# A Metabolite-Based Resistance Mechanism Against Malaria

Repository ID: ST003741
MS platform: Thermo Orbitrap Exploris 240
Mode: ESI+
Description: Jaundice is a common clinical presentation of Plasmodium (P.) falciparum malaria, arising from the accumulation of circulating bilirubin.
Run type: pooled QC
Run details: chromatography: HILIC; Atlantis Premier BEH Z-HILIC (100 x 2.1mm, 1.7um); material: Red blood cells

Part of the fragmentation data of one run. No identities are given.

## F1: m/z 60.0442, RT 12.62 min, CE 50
    42.0339 21
    43.0178 350
    60.0443 999

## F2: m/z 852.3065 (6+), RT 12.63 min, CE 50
    467.6466 671
    1411.3416 999

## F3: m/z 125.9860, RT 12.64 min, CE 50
    46.3859 442
    47.6129 455
    60.6666 483
    84.8332 490
    84.9597 860
    87.2417 574
    88.2602 560
    108.0445 999

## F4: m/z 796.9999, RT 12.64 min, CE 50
    510.3771 999

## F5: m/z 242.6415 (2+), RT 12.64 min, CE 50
    65.2759 857
    72.9589 861
    90.8018 999
    98.3980 802
    129.4286 711
    163.7421 778
    180.8880 696
    235.9175 901
    419.6802 870
    431.0748 682
    443.9118 759
    468.7065 724

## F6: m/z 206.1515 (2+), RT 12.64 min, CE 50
    58.0651 400
    60.0262 167
    70.0652 205
    84.0811 341
    136.6365 171
    159.0236 179
    161.7862 192
    198.0921 167
    206.1522 999
    388.4879 200
    399.9001 186

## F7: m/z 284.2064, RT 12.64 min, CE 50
    57.2370 677
    84.1499 605
    90.2229 595
    195.4088 581
    209.0649 691
    228.4267 999

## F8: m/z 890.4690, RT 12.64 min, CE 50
    599.2230 904
    609.7987 999
    767.4406 985

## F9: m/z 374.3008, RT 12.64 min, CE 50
    59.2868 681
    59.9854 637
    228.4256 999

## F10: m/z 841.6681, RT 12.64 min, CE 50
    654.3568 999

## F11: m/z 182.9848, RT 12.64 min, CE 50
    72.5233 871
    84.4078 926
    91.6395 999

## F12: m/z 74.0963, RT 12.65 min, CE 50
    46.0651 109
    74.0964 999

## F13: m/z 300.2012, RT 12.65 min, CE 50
    54.5588 995
    145.1086 999

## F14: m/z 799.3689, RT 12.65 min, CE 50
    84.0808 672
    110.0713 999
    120.0814 535
    651.0761 601
    796.8688 563

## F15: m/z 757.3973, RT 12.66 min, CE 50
    84.0807 551
    86.0956 376
    110.0715 999
    120.0809 401
    129.1030 411
    260.7361 424
    440.1174 345
    603.4635 359

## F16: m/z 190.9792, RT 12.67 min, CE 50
    44.2801 570
    53.9957 602
    71.4469 546
    88.0393 999
    103.2802 586
    182.0652 518

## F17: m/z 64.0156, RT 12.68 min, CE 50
    40.5694 936
    41.9037 952
    42.9021 999
    43.8710 996
    45.9498 827
    46.6019 951
    47.3255 896
    48.0354 955
    49.0968 916
    49.6916 942
    55.2460 920
    58.5252 904
    59.7968 864
    62.2379 810

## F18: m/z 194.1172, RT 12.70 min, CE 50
    58.0652 263
    107.0495 283
    135.0440 999
    176.0734 80
    194.1181 473

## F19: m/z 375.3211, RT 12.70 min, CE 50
    97.0469 932
    114.8992 999
    162.9654 992
    246.8477 997

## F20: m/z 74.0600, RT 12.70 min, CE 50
    46.0651 999
    74.0602 62

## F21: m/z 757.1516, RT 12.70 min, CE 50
    458.1047 999

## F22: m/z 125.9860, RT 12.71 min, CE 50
    43.9725 446
    84.9599 428
    108.0443 999

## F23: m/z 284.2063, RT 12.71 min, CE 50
    59.6629 797
    89.4881 789
    94.6421 863
    104.1340 962
    117.8871 917
    225.6652 999
    274.1970 807

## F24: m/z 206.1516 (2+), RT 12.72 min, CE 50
    58.0651 281
    59.6767 214
    66.5336 218
    71.1890 195
    81.3838 245
    84.0809 342
    123.0783 258
    206.1526 999
    361.7524 244

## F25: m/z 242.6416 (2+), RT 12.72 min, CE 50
    52.6278 782
    56.1144 825
    59.1310 766
    70.6634 850
    79.9711 803
    84.9542 836
    97.4464 813
    98.0659 887
    182.4227 888
    183.0366 988
    416.6035 999

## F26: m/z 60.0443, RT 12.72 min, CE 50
    42.0337 21
    43.0178 380
    60.0443 999

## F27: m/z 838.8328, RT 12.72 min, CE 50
    112.9513 819
    118.0982 812
    129.0282 812
    136.9758 885
    157.8267 878
    210.2014 920
    252.8757 859
    287.1917 841
    293.3394 881
    416.6552 906
    435.6642 811
    519.2280 814
    522.9623 896
    735.7846 999

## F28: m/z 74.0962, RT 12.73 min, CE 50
    46.0651 103
    74.0964 999

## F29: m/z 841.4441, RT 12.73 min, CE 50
    553.3115 804
    654.3609 999

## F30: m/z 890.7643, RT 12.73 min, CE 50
    654.3660 899
    673.4090 781
    736.4161 735
    767.4355 999

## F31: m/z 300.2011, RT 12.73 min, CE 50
    78.2416 971
    94.7184 999
    150.1062 984

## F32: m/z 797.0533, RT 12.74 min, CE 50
    454.3174 613
    751.2229 633
    794.7448 999

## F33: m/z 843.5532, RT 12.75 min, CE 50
    419.9521 772
    434.6887 842
    443.2820 811
    450.3337 752
    559.3767 975
    581.6952 768
    590.8912 999
    625.3597 882
    650.7852 776
    658.5675 900
    715.7730 820
    775.0217 900
    799.5526 804
    814.7344 839

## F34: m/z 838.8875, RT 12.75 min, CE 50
    157.0866 765
    289.0316 740
    433.8082 838
    600.4482 999

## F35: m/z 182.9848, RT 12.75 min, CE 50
    50.7108 718
    54.6988 672
    57.0018 925
    79.8006 724
    112.1493 812
    113.9638 999

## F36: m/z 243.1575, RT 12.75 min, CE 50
    84.0809 999
    172.5341 577
    194.7488 498
    208.9745 509
    241.0081 767

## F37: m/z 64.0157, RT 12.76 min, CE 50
    44.4141 854
    46.5965 918
    48.0449 869
    48.4873 819
    49.5896 821
    50.4453 913
    50.7759 841
    52.3888 838
    52.4406 999
    52.7955 863
    57.2760 823
    58.7879 818
    59.5434 858
    60.2039 863

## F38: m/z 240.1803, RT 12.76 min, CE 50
    72.4736 885
    83.5491 872
    102.2891 999
    234.2426 859

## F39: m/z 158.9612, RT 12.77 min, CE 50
    43.9708 859
    44.0496 972
    81.0773 999
    148.8876 937

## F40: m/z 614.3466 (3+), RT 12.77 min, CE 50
    193.1627 745
    558.2944 798
    914.7933 952
    1009.8973 955
    1224.3419 999

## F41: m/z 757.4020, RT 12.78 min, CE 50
    86.0964 711
    110.0710 999
    110.9926 493

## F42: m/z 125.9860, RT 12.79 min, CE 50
    43.0886 418
    60.2192 412
    66.1989 394
    67.2250 395
    84.3431 403
    84.9599 771
    108.0443 999

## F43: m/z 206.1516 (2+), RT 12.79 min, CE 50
    58.0651 369
    75.1606 416
    77.8773 300
    106.0297 290
    118.4728 285
    206.1518 999
    239.5023 306
    266.0266 372
    282.3658 304
    394.0483 354

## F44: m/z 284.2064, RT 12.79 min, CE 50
    52.5486 949
    57.9309 999
    65.6195 957
    131.0887 885

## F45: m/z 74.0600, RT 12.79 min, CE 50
    46.0651 999
    74.0600 53

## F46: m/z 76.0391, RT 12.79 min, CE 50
    54.1079 999

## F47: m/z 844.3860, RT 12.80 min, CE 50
    110.0717 999
    120.0809 245
    129.1024 509
    174.9961 364

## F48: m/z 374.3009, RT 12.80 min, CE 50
    51.8022 739
    52.6401 623
    70.9629 788
    94.1298 664
    108.3772 663
    116.7984 608
    177.9384 842
    228.4223 999

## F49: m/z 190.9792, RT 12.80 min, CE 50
    45.2045 858
    53.0903 984
    53.1033 896
    66.8881 954
    68.4436 999
    102.1677 786
    105.9633 781
    136.6865 762
    154.0255 973

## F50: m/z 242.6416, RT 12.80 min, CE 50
    57.2924 519
    58.0652 598
    74.4543 485
    84.0445 517
    84.0807 999
    87.8147 577
    93.1454 517
    98.2643 535
    104.1764 474
    146.2186 458
    217.4054 540

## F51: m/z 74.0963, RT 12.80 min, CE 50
    46.0650 104
    74.0964 999

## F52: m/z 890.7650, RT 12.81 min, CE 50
    654.3515 999
    673.7310 659
    772.4155 796

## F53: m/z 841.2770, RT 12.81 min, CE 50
    501.3376 706
    767.4579 999

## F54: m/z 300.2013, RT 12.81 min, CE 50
    62.6482 940
    77.0301 946
    81.2878 766
    89.0603 999
    93.7995 915
    104.2018 866
    126.5498 811

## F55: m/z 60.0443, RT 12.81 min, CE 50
    42.0337 18
    43.0178 368
    60.0443 999

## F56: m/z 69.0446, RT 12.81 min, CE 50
    47.0044 101
    66.0915 135
    69.0447 999

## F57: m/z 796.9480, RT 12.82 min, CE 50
    785.2191 999

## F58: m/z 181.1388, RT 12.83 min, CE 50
    49.8564 288
    57.6024 283
    59.8796 274
    61.0590 463
    74.0786 999
    121.0872 309

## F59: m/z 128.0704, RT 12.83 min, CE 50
    82.0652 780
    128.0710 999

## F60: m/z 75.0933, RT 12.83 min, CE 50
    42.6755 427
    46.0651 989
    47.0683 999
    52.3530 415
    63.9775 388
    68.8997 452
    71.1003 453

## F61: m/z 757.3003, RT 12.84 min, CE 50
    86.0964 999
    110.0714 879
    120.0810 487
    151.9054 430
    157.8617 389
    166.7919 431
    327.9899 463
    405.0301 425
    489.5050 584

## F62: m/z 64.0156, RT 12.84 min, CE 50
    40.0027 871
    41.5421 820
    44.7449 905
    53.0073 999
    55.5431 866
    55.6939 879

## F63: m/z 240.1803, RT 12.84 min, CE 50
    63.8161 999
    77.2699 842
    143.0826 861

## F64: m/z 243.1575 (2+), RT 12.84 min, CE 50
    67.0316 481
    70.0653 525
    70.2226 419
    84.0446 999

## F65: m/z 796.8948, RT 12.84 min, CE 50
    402.6159 706
    414.2780 798
    434.5635 727
    435.7762 743
    457.2275 727
    472.8161 779
    513.6210 781
    569.8552 717
    577.1058 779
    596.2665 999
    612.1857 995
    641.6091 783
    656.2223 857
    687.8311 853

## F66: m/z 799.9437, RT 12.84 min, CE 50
    2066.7302 980
    2765.0620 999

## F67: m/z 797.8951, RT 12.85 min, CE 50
    84.0802 374
    110.0716 999
    189.7288 353

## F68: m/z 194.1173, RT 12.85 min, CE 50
    46.0452 95
    58.0651 507
    107.0493 288
    135.0440 999
    194.1183 578

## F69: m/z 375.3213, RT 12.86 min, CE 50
    50.0822 799
    63.2945 800
    65.2092 763
    71.4266 810
    89.0002 861
    228.4195 999
    267.7309 761

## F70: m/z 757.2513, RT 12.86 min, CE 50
    84.0808 723
    86.0963 531
    110.0711 999
    120.0803 278
    129.1026 260

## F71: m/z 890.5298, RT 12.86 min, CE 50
    432.2004 546
    553.3063 776
    654.3606 870
    767.4380 999

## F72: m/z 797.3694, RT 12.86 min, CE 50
    954.5238 942
    986.2469 914
    1116.6808 999
    1355.9404 934

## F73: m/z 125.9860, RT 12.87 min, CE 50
    47.9391 475
    94.8889 453
    108.0437 999

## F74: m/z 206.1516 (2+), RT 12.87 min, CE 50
    55.5590 373
    57.4199 368
    59.7131 359
    70.0654 444
    83.8384 385
    84.0814 392
    206.1521 999

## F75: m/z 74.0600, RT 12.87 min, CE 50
    46.0651 999
    74.0602 53

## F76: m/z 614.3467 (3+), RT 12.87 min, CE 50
    374.7921 846
    831.4311 999

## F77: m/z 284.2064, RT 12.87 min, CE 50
    91.0082 976
    94.1016 999
    105.9606 946
    117.0216 870

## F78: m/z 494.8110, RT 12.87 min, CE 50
    129.1909 877
    131.9419 999
    339.3337 899
    392.4395 946

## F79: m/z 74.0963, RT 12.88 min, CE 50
    46.0651 106
    74.0964 999

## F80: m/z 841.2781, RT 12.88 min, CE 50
    571.9344 879
    598.7167 996
    623.9651 999

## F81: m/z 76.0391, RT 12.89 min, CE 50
    47.9773 958
    48.4625 999

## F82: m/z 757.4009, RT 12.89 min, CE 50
    403.3693 994
    449.7249 846
    472.7303 977
    494.3408 817
    517.8179 781
    550.5118 938
    593.3923 999
    598.6658 862
    603.0853 977
    677.3507 780

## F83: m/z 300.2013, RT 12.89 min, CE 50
    55.5561 771
    58.7309 754
    62.5086 789
    75.0557 851
    79.5302 789
    99.2898 823
    109.4930 999
    206.2106 840

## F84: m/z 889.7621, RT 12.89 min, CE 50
    176.7410 807
    197.4467 872
    206.1786 948
    207.7619 848
    399.5881 869
    647.9199 999

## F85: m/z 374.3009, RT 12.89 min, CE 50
    56.6157 903
    142.9143 926
    323.4075 999

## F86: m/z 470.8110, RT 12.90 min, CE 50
    50.2163 870
    53.1243 859
    65.5908 823
    75.7653 789
    113.0430 856
    129.0485 999
    159.5996 818

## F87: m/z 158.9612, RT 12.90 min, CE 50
    48.9977 630
    56.0406 521
    65.9758 506
    72.0809 999
    115.0635 574
    131.1189 673

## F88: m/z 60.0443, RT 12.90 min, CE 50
    42.0337 19
    43.0178 341
    53.9001 8
    55.3387 10
    60.0443 999

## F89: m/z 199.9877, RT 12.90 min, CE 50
    45.3301 999
    46.9098 760
    90.6949 806
    132.9146 790
    182.1973 811

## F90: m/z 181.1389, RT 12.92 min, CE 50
    61.0591 447
    74.0785 999
    121.0877 245
    181.1391 194

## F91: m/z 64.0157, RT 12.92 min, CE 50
    41.1657 999
